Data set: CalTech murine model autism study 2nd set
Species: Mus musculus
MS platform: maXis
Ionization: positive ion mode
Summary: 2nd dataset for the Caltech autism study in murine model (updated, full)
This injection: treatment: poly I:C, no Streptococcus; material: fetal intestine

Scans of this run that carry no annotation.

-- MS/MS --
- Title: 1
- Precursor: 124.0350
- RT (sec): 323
mz,Height
97.0249,1.000
84.9580,0.816

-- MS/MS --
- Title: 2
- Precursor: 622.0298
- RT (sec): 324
mz,Height
622.0319,1.000
540.0052,0.103
130.1000,0.045
406.1365,0.042
339.9891,0.041
326.9605,0.040
329.9551,0.039
351.9603,0.038
498.0202,0.038
540.1182,0.038
269.9386,0.037
167.9391,0.035
495.0307,0.034
292.9386,0.031
580.8162,0.030
247.9347,0.029
445.4315,0.029
619.3302,0.029

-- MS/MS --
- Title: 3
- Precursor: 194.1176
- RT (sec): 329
mz,Height
194.1204,1.000
157.0131,0.236
126.0299,0.181
135.0451,0.177
167.0180,0.174
192.0139,0.118
146.9986,0.108
174.9577,0.097
133.0167,0.094
170.9736,0.094
84.9597,0.090
113.0595,0.087
177.1134,0.083
171.9594,0.076
133.0829,0.066
136.0496,0.066
151.9366,0.066
161.0522,0.066

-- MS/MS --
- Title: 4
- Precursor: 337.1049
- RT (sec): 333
mz,Height
337.1066,1.000
318.1637,0.149
295.1925,0.140
88.0395,0.136
332.9571,0.132
192.9159,0.128
318.6565,0.128
286.9485,0.123
310.9746,0.119
181.0828,0.111
271.9510,0.106
324.9250,0.106
238.1702,0.098
331.1782,0.089
214.0057,0.085
217.1600,0.085
228.0303,0.085
229.1226,0.085

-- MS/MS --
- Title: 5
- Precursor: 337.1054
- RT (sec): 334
mz,Height
337.1062,1.000
236.0350,0.167
102.0870,0.163
262.1165,0.163
323.1531,0.137
283.0957,0.132
317.0929,0.128
123.0789,0.123
250.0027,0.123
267.0568,0.123
256.1669,0.119
304.0886,0.119
262.9154,0.106
282.9518,0.106
307.1523,0.106
215.0205,0.101
306.9573,0.101
299.1723,0.097

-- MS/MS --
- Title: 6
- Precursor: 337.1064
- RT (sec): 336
mz,Height
337.1031,1.000
335.2173,0.173
309.9681,0.161
331.2181,0.154
308.8893,0.130
322.9681,0.130
133.0859,0.126
276.1628,0.122
334.1353,0.118
335.1362,0.118
167.0143,0.110
179.0217,0.110
309.1575,0.106
305.0334,0.098
326.8911,0.094
264.9895,0.091
318.6716,0.091
326.1688,0.091

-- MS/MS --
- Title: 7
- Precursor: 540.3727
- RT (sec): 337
mz,Height
540.3693,1.000
522.3715,0.332
504.3552,0.309
507.4962,0.309
505.3531,0.214
510.0017,0.208
538.3495,0.208
184.0707,0.191
486.3295,0.179
441.3398,0.168
439.3231,0.165
487.3405,0.159
365.3235,0.150
255.2085,0.130
520.3276,0.127
239.1783,0.124
122.0248,0.121
498.9685,0.116

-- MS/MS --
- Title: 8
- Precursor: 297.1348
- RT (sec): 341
mz,Height
133.0646,1.000
111.0377,0.141
269.9876,0.137
141.1297,0.131
272.9287,0.113
288.1189,0.110
93.0324,0.107
203.0036,0.107
297.1382,0.107
284.1248,0.103
201.0394,0.089
241.1740,0.089
105.0716,0.086
95.0498,0.082
221.0268,0.079
151.0825,0.072
176.0224,0.072
277.8288,0.069

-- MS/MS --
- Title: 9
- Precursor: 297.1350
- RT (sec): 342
mz,Height
133.0642,1.000
147.0643,0.164
297.1342,0.164
254.1279,0.133
273.0844,0.111
107.0900,0.092
105.0713,0.086
191.1484,0.086
197.1587,0.083
215.8991,0.083
233.2188,0.081
190.0116,0.078
184.9859,0.075
115.0349,0.072
231.9981,0.072
134.0730,0.064
136.0609,0.064
240.0992,0.064

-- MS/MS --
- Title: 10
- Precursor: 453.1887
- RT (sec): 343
mz,Height
453.1865,1.000
168.9721,0.122
135.1196,0.116
292.1361,0.109
403.0328,0.103
140.0687,0.099
272.8913,0.099
237.1443,0.096
376.8297,0.096
278.9282,0.093
344.9796,0.093
401.0578,0.089
433.0095,0.089
391.9799,0.083
325.0869,0.079
348.7616,0.076
210.0912,0.073
399.0057,0.073

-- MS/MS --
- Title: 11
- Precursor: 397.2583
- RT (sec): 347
mz,Height
285.1339,1.000
267.1268,0.887
341.1981,0.542
163.1130,0.416
286.1346,0.276
219.1731,0.268
323.1916,0.184
149.0571,0.179
323.1724,0.145
220.1788,0.116
285.1005,0.116
163.1536,0.089
83.0486,0.084
184.9870,0.084
227.1314,0.079
332.9668,0.079
268.1419,0.074
324.1684,0.074

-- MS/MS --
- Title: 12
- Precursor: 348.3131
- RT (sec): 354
mz,Height
348.3120,1.000
256.2706,0.146
132.1041,0.136
279.9941,0.078
301.2943,0.073
237.0328,0.070
242.9396,0.059
176.0578,0.057
256.2446,0.057
148.0978,0.056
204.8745,0.056
217.1139,0.054
107.0828,0.049
237.9463,0.043
211.1005,0.042
300.2810,0.040
282.9355,0.038
268.2684,0.037

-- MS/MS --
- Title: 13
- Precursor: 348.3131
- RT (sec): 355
mz,Height
348.3125,1.000
298.0555,0.175
311.9504,0.142
256.2511,0.116
250.0048,0.110
226.0047,0.102
280.9253,0.102
276.9557,0.094
257.9772,0.091
162.1123,0.089
112.9837,0.086
316.6670,0.083
256.2740,0.081
170.0510,0.078
204.0980,0.078
297.0320,0.078
206.8941,0.075
334.1276,0.075

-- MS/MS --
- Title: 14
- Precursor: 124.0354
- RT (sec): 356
mz,Height
84.9567,1.000
124.0341,0.860
113.9637,0.744
81.0573,0.721
102.9727,0.674

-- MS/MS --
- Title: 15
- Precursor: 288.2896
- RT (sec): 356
mz,Height
288.2885,1.000
269.2685,0.281
268.2630,0.280
286.2757,0.197
86.0645,0.105
100.0718,0.082
149.1208,0.062
245.0306,0.053
220.0526,0.049
242.1991,0.046
139.9713,0.044
158.0647,0.044
195.1382,0.041
106.0891,0.039
219.1363,0.039
233.0788,0.038
140.0675,0.035
268.3008,0.035

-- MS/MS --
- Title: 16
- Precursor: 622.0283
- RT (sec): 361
mz,Height
622.0304,1.000
619.4021,0.100
540.0079,0.063
243.9406,0.037
558.0337,0.037
285.9518,0.036
245.9388,0.035
373.9594,0.035
455.9495,0.035
353.9597,0.033
289.9606,0.029
269.9368,0.027
311.9583,0.027
195.0836,0.025
620.4036,0.025
221.9325,0.025
492.1082,0.025
186.0889,0.024

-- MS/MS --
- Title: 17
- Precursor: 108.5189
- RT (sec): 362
mz,Height
98.5123,1.000
96.0118,0.346
106.5181,0.103
87.0032,0.082
96.5163,0.074
104.5264,0.074
77.9991,0.050

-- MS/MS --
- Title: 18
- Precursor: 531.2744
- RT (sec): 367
mz,Height
437.1949,1.000
119.0848,0.983
263.1278,0.284
531.2802,0.247
118.0874,0.237
133.0627,0.223
438.1964,0.205
397.2048,0.181
135.0789,0.166
489.1432,0.144
120.0858,0.115
177.0968,0.105
383.3314,0.105
487.0864,0.095
470.2351,0.093
95.0874,0.090
143.0834,0.088
280.0471,0.088

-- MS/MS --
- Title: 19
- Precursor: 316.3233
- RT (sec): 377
mz,Height
316.3226,1.000
149.0592,0.095
106.0878,0.045
306.9494,0.044
211.9655,0.040
157.0086,0.038
299.1359,0.037
107.0887,0.033
135.0688,0.031
82.0921,0.030
106.0641,0.029
156.9772,0.028
279.1235,0.028
300.2973,0.028
150.0603,0.026
86.0943,0.025
237.8794,0.025
284.9385,0.024

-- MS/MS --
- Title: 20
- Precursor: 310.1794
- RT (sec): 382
mz,Height
310.1767,1.000
175.0483,0.092
295.0811,0.081
242.1923,0.075
227.9906,0.072
165.1193,0.064
237.1146,0.064
136.9261,0.061
255.0453,0.059
141.0697,0.050
209.0048,0.044
217.0755,0.044
277.0419,0.044
290.1576,0.044
308.2084,0.044
184.0721,0.037
223.1650,0.037
231.0856,0.037

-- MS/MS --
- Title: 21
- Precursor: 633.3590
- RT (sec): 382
mz,Height
633.3574,1.000
144.1006,0.056
542.2418,0.046
104.1092,0.045
542.2095,0.045
95.0837,0.044
157.1045,0.043
318.3111,0.043
145.1066,0.039
103.0387,0.037
109.1020,0.034
567.6788,0.033
160.1298,0.032
471.3353,0.032
531.5966,0.031
149.0997,0.031
130.0872,0.030
472.3433,0.030

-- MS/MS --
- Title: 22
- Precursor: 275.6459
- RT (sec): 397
mz,Height
184.0748,1.000
256.0049,0.740
240.1045,0.427
87.0991,0.366
135.1165,0.344
121.1050,0.321
237.9960,0.321
104.1049,0.313
274.1165,0.290
249.1235,0.252
167.0442,0.237
170.9117,0.221
175.0318,0.221
255.9380,0.221
79.0526,0.214
106.9501,0.214
139.0813,0.206
158.1664,0.198

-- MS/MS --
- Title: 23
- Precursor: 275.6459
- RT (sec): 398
mz,Height
240.1001,1.000
256.0014,0.937
184.0775,0.631
109.1022,0.610
152.1543,0.474
185.0725,0.453
274.0167,0.432
165.0218,0.421
203.0303,0.316
125.0025,0.284
174.0306,0.284
162.9473,0.274
190.9465,0.274
240.0580,0.274
86.0943,0.263
181.1201,0.263
216.9635,0.263
221.1148,0.263

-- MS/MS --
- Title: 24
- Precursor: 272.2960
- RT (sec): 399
mz,Height
272.2962,1.000
237.9870,0.142
240.0990,0.124
85.1002,0.104
104.1044,0.086
121.1016,0.081
233.2087,0.081
137.9036,0.076
159.9444,0.074
236.1422,0.074
251.0940,0.069
124.9992,0.063
248.0568,0.063
86.0911,0.058
154.9399,0.058
220.2132,0.058
121.0847,0.051
185.0787,0.051

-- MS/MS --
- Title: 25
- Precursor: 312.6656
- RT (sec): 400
mz,Height
276.1463,1.000
184.0730,0.960
136.9335,0.340
296.3069,0.333
312.6612,0.307
285.1433,0.253
266.8366,0.233
267.1329,0.220
86.0589,0.213
106.0804,0.213
240.0872,0.213
277.1157,0.207
135.1183,0.180
184.1547,0.180
277.2109,0.173
159.0417,0.160
210.9613,0.160
265.9968,0.160

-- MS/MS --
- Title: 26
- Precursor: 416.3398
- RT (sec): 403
mz,Height
416.3399,1.000
119.0849,0.731
135.0800,0.393
85.0279,0.216
281.1321,0.082
339.2613,0.075
184.0734,0.066
149.1217,0.064
375.8913,0.059
343.6546,0.057
187.9267,0.055
118.0742,0.053
263.1334,0.053
109.1026,0.051
267.1443,0.049
284.1255,0.049
360.0163,0.048
371.0161,0.048

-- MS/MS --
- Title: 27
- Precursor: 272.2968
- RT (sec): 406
mz,Height
272.2970,1.000
172.9530,0.064
248.0953,0.048
233.0824,0.045
217.0792,0.036
83.0197,0.035
202.9451,0.034
262.1178,0.030
86.0980,0.028
217.0437,0.028
225.9777,0.028
210.9778,0.027
252.0725,0.027
158.9107,0.025
254.2761,0.025
193.9971,0.024
212.0651,0.023
235.0222,0.023

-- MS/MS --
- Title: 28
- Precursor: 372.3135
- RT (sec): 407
mz,Height
372.3143,1.000
85.0297,0.305
313.2351,0.095
144.1026,0.081
184.0551,0.077
337.2101,0.077
347.1301,0.070
349.1060,0.070
180.0577,0.063
301.0973,0.061
314.2419,0.058
139.1152,0.054
289.8917,0.054
329.6801,0.049
180.1014,0.044
184.0773,0.044
303.1952,0.044
369.9973,0.042

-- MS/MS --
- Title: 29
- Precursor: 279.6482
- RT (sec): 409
mz,Height
184.0738,1.000
124.9988,0.722
198.9697,0.520
240.1059,0.486
136.9299,0.243
186.0041,0.220
82.0777,0.214
149.0175,0.197
133.0338,0.173
180.0410,0.173
95.0866,0.168
245.2339,0.168
86.0968,0.162
261.0017,0.162
241.1164,0.156
187.0647,0.150
251.1438,0.144
214.9477,0.139

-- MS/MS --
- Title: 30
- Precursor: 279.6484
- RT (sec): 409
mz,Height
240.0970,1.000
241.1086,0.604
154.9473,0.578
149.0229,0.509
118.9204,0.414
124.9983,0.379
136.9335,0.371
184.0775,0.345
188.9708,0.345
172.9520,0.328
162.9469,0.284
273.1336,0.259
277.0062,0.259
123.1118,0.250
179.1449,0.250
161.0478,0.241
86.0981,0.224
187.9911,0.224

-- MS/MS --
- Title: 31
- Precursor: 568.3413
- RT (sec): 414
mz,Height
184.0733,1.000
568.3375,0.539
385.2754,0.289
106.0486,0.159
185.0782,0.128
186.0170,0.125
526.5032,0.123
214.0395,0.116
88.0402,0.105
319.1987,0.101
119.0864,0.096
337.2751,0.094
313.0961,0.083
427.3479,0.083
208.0751,0.081
232.9126,0.078
473.1972,0.078
124.9999,0.076

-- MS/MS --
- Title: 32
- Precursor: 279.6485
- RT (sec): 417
mz,Height
184.0719,1.000
104.1060,0.487
154.9420,0.406
240.0999,0.337
167.0457,0.323
136.9319,0.319
118.9208,0.287
228.9767,0.287
81.0703,0.251
180.9614,0.251
172.9551,0.239
244.0227,0.227
95.0883,0.206
125.0009,0.206
162.9453,0.203
131.0015,0.200
198.9657,0.182
261.1256,0.167

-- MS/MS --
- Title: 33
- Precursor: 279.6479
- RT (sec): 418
mz,Height
184.0758,1.000
104.1059,0.566
198.9689,0.382
131.0045,0.333
216.9784,0.306
154.9406,0.278
167.0425,0.269
240.1025,0.263
271.1472,0.251
118.9196,0.229
181.0325,0.211
136.9353,0.205
228.9854,0.196
86.0976,0.193
180.9622,0.177
83.0844,0.171
124.9963,0.171
112.9929,0.153

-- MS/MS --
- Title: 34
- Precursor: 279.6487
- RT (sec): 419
mz,Height
184.0752,1.000
125.0006,0.705
104.1055,0.606
154.9442,0.574
180.9546,0.508
198.9660,0.484
83.0844,0.402
86.0935,0.361
136.9355,0.336
162.9488,0.312
271.1434,0.295
169.9269,0.279
216.9787,0.279
131.0070,0.254
210.9873,0.254
139.0326,0.221
180.0369,0.221
199.9777,0.205

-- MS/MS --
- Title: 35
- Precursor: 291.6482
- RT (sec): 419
mz,Height
184.0753,1.000
104.1071,0.718
124.9984,0.711
216.9808,0.393
180.9604,0.368
140.0669,0.307
112.9890,0.294
241.1258,0.294
154.9429,0.282
240.1055,0.245
185.1877,0.239
157.9383,0.209
249.9848,0.203
258.2402,0.203
136.9347,0.196
200.1517,0.196
219.7565,0.196
95.0838,0.190

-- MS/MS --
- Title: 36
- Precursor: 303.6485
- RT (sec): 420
mz,Height
184.0720,1.000
112.9925,0.875
86.0942,0.812
125.0010,0.766
104.1072,0.719
240.1017,0.672
265.0793,0.594
140.1474,0.531
167.0471,0.531
117.0639,0.516
115.0462,0.500
248.2329,0.500
259.0992,0.500
181.1604,0.484
95.0846,0.422
81.0741,0.406
199.0432,0.406
216.1805,0.375

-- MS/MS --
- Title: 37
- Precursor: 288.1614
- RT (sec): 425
mz,Height
240.1023,1.000
277.1564,0.554
184.0726,0.391
268.1437,0.292
286.1583,0.230
228.9784,0.227
190.9617,0.166
276.8665,0.163
124.9995,0.143
154.9429,0.143
172.9509,0.134
286.3094,0.131
227.1682,0.114
278.1195,0.108
268.0902,0.105
275.1016,0.102
106.0494,0.099
181.0313,0.099

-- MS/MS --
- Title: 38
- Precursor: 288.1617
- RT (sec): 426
mz,Height
88.0413,1.000
277.1570,0.688
286.1624,0.629
184.0704,0.624
240.1027,0.618
172.9531,0.535
125.0008,0.523
241.1090,0.459
198.9693,0.394
136.9306,0.382
268.1543,0.312
86.1002,0.294
228.9858,0.259
181.0242,0.253
180.9564,0.235
154.9411,0.224
166.9761,0.224
255.1375,0.224

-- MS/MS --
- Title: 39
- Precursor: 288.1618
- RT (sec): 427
mz,Height
240.0961,1.000
88.0404,0.612
277.1536,0.579
184.0751,0.371
246.9945,0.354
172.9560,0.343
276.8785,0.332
228.9783,0.298
268.1530,0.298
223.9635,0.230
150.0413,0.208
190.8582,0.197
222.1099,0.191
164.9184,0.185
265.9815,0.185
190.9508,0.174
274.9407,0.174
177.1617,0.169

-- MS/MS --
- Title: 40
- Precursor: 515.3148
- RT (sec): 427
mz,Height
313.2737,1.000
184.0705,0.560
146.9817,0.536
459.2492,0.415
228.9801,0.227
240.0995,0.220
515.3185,0.216
459.1987,0.199
418.8560,0.184
314.2780,0.181
496.3477,0.152
120.9670,0.135
217.9287,0.131
468.2383,0.131
212.0563,0.124
81.0724,0.121
239.2440,0.121
357.2984,0.117

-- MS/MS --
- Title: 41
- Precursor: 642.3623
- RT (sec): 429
mz,Height
642.3613,1.000
339.2917,0.708
188.0920,0.364
558.3188,0.214
624.3495,0.206
606.3394,0.196
340.2940,0.187
152.0688,0.106
206.1030,0.091
170.0826,0.083
220.0369,0.072
607.3477,0.071
540.3084,0.069
140.0725,0.066
294.0739,0.053
559.3224,0.050
588.3360,0.046
625.3596,0.044

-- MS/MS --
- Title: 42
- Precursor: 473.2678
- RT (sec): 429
mz,Height
433.2346,1.000
313.2753,0.745
473.2668,0.499
449.1958,0.310
434.2337,0.255
451.7500,0.242
136.9316,0.208
442.7361,0.189
314.2789,0.167
467.2073,0.165
415.2177,0.163
195.0019,0.161
210.9650,0.143
228.9785,0.130
252.9249,0.113
120.9650,0.107
452.2516,0.105
154.9447,0.103

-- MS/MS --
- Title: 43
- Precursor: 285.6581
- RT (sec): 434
mz,Height
277.1574,1.000
172.9521,0.706
104.1090,0.560
148.1123,0.420
154.9431,0.371
125.0007,0.364
268.1518,0.357
276.8728,0.329
115.8948,0.294
270.8324,0.294
217.9860,0.266
199.9762,0.259
280.0546,0.238
163.0170,0.224
184.0776,0.224
192.8258,0.224
86.1018,0.217
133.9688,0.217

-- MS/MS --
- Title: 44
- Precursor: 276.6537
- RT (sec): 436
mz,Height
184.0761,1.000
172.9519,0.791
118.9219,0.451
173.1476,0.429
203.1049,0.396
167.0446,0.363
155.1794,0.352
246.9636,0.352
268.1525,0.352
95.0674,0.308
186.0842,0.308
210.9648,0.297
272.8438,0.297
258.2285,0.286
150.0362,0.275
244.0340,0.275
104.1030,0.264
162.9326,0.253

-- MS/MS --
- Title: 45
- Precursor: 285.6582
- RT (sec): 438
mz,Height
277.1537,1.000
180.9569,0.981
228.9832,0.796
268.2990,0.667
186.9088,0.648
282.8690,0.574
281.9019,0.537
162.9464,0.500
131.0986,0.481
172.9513,0.444
125.0039,0.407
167.1467,0.407
171.1147,0.389
184.0709,0.389
218.9908,0.389
269.2701,0.389
268.2542,0.370
181.0473,0.333

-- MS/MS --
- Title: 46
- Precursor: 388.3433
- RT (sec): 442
mz,Height
388.3416,1.000
129.0921,0.785
340.3192,0.052
324.0437,0.039
353.1488,0.038
286.2237,0.033
371.7452,0.033
270.2385,0.031
347.6552,0.030
218.9866,0.029
284.9383,0.027
354.1365,0.026
248.0878,0.025
346.4067,0.025
134.0795,0.024
128.8787,0.022
130.0931,0.022
335.1119,0.022

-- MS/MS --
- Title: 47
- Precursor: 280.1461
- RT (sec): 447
mz,Height
154.9420,1.000
184.0747,0.762
131.0013,0.679
136.9310,0.667
172.9581,0.667
228.9800,0.649
104.1077,0.643
97.0984,0.452
269.1430,0.447
216.9740,0.405
190.9636,0.387
86.0986,0.357
112.9915,0.351
149.0109,0.345
118.9186,0.280
169.0546,0.280
210.9695,0.244
125.0027,0.238

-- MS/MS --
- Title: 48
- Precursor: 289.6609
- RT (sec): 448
mz,Height
240.0970,1.000
184.0770,0.251
255.9994,0.245
274.0117,0.157
104.1071,0.124
185.0583,0.124
232.0933,0.115
228.9789,0.106
279.1318,0.106
198.9644,0.100
269.1253,0.100
127.1165,0.097
131.0087,0.097
268.9555,0.097
217.0781,0.094
283.1091,0.094
282.1425,0.082
188.9272,0.079

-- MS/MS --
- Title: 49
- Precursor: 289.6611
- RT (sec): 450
mz,Height
240.0995,1.000
184.0758,0.663
86.0967,0.419
241.1047,0.273
136.9343,0.248
288.1413,0.248
104.1090,0.244
272.9775,0.226
98.8678,0.214
228.9894,0.214
249.0681,0.214
95.0841,0.201
214.9429,0.192
256.0008,0.179
188.9250,0.175
281.1628,0.167
135.1182,0.162
149.1359,0.162

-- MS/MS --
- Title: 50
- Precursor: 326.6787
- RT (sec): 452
mz,Height
290.1635,1.000
167.0474,0.258
326.6788,0.195
184.0717,0.190
228.9737,0.163
325.1322,0.163
240.0546,0.149
240.0995,0.149
86.0942,0.145
299.0958,0.136
210.8987,0.131
301.1647,0.127
310.3326,0.127
280.8725,0.122
281.9024,0.122
292.2757,0.118
89.0413,0.113
228.9161,0.113

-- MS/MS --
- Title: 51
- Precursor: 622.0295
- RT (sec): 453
mz,Height
622.0282,1.000
540.0099,0.147
393.9701,0.112
619.3607,0.102
413.9692,0.094
243.9363,0.059
184.0779,0.057
247.9307,0.057
229.9857,0.056
620.2254,0.055
568.1270,0.054
352.2341,0.050
513.1953,0.048
575.3920,0.048
161.1421,0.047
455.4211,0.046
477.9902,0.046
242.0669,0.044

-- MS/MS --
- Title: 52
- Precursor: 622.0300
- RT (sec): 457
mz,Height
622.0309,1.000
540.0055,0.148
269.9375,0.083
413.9799,0.070
558.0289,0.069
619.3635,0.063
287.9488,0.058
274.9301,0.054
568.2151,0.049
499.0343,0.046
121.1047,0.040
571.7606,0.040
125.9900,0.039
248.8205,0.039
369.8559,0.037
403.8733,0.037
265.9374,0.035
209.1079,0.034

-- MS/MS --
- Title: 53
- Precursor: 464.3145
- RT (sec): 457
mz,Height
464.3181,1.000
327.2910,0.360
292.3006,0.340
155.0115,0.129
142.0303,0.101
448.3218,0.075
296.2949,0.070
450.2981,0.058
391.2147,0.049
173.0231,0.048
313.2756,0.047
446.3199,0.045
448.0394,0.044
310.3044,0.042
390.2845,0.042
386.8380,0.037
423.3047,0.037
262.9564,0.031

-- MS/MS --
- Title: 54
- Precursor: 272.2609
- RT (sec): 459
mz,Height
272.2577,1.000
244.2621,0.148
252.1432,0.140
256.9571,0.119
90.0592,0.103
220.9602,0.093
165.9613,0.087
228.9839,0.085
215.0988,0.077
172.9520,0.074
192.9366,0.063
196.9824,0.058
219.0206,0.058
190.9641,0.056
253.2185,0.053
263.1343,0.053
152.0780,0.050
156.0417,0.050

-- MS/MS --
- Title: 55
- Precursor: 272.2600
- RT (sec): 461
mz,Height
272.2619,1.000
244.2607,0.505
136.9320,0.178
204.0332,0.160
227.1006,0.131
246.9902,0.131
267.8845,0.120
216.9861,0.105
172.9558,0.091
251.7158,0.091
164.1152,0.087
204.9598,0.084
207.0302,0.084
102.0628,0.080
180.0126,0.080
151.0171,0.076
120.9382,0.069
210.9160,0.069

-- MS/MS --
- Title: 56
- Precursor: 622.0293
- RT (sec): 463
mz,Height
622.0292,1.000
539.9996,0.100
619.3677,0.092
402.9401,0.070
475.9983,0.070
455.9868,0.053
413.9787,0.051
289.9337,0.049
329.9607,0.048
245.9415,0.047
293.9250,0.047
577.3322,0.047
192.8916,0.045
287.9503,0.045
357.3198,0.045
542.2488,0.045
284.1646,0.044
473.9861,0.044

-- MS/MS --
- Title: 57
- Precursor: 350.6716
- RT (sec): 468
mz,Height
184.0708,1.000
264.2697,0.439
343.7807,0.216
301.2481,0.157
187.9375,0.154
99.0636,0.135
185.0736,0.128
349.1066,0.125
249.2674,0.121
306.2400,0.121
304.1185,0.114
339.2747,0.106
286.0571,0.099
115.0075,0.095
195.1260,0.095
343.2977,0.092
164.8734,0.088
123.0399,0.084

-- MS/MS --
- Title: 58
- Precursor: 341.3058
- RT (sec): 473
mz,Height
341.3025,1.000
339.2761,0.222
184.0750,0.208
324.8127,0.141
290.8996,0.134
201.1832,0.130
163.8815,0.116
313.0478,0.106
158.0731,0.102
328.1843,0.099
137.1291,0.095
186.9427,0.095
109.1024,0.088
235.1471,0.088
293.1151,0.085
303.1651,0.085
233.9259,0.077
240.2749,0.070

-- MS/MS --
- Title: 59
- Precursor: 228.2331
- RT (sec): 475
mz,Height
228.2351,1.000
204.0263,0.141
101.0548,0.099
119.9745,0.090
121.1005,0.077
162.9953,0.077
167.0215,0.077
210.2326,0.077
186.9463,0.070
163.9367,0.067
172.9990,0.051
181.9778,0.051

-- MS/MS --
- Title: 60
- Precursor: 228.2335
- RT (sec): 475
mz,Height
228.2326,1.000
186.9534,0.111
131.0323,0.094
161.9738,0.091
163.9645,0.074
145.9294,0.071
97.1000,0.068
204.1342,0.068
132.9255,0.065
204.9655,0.062
188.0214,0.051
156.9734,0.048
116.9697,0.043
148.9729,0.040
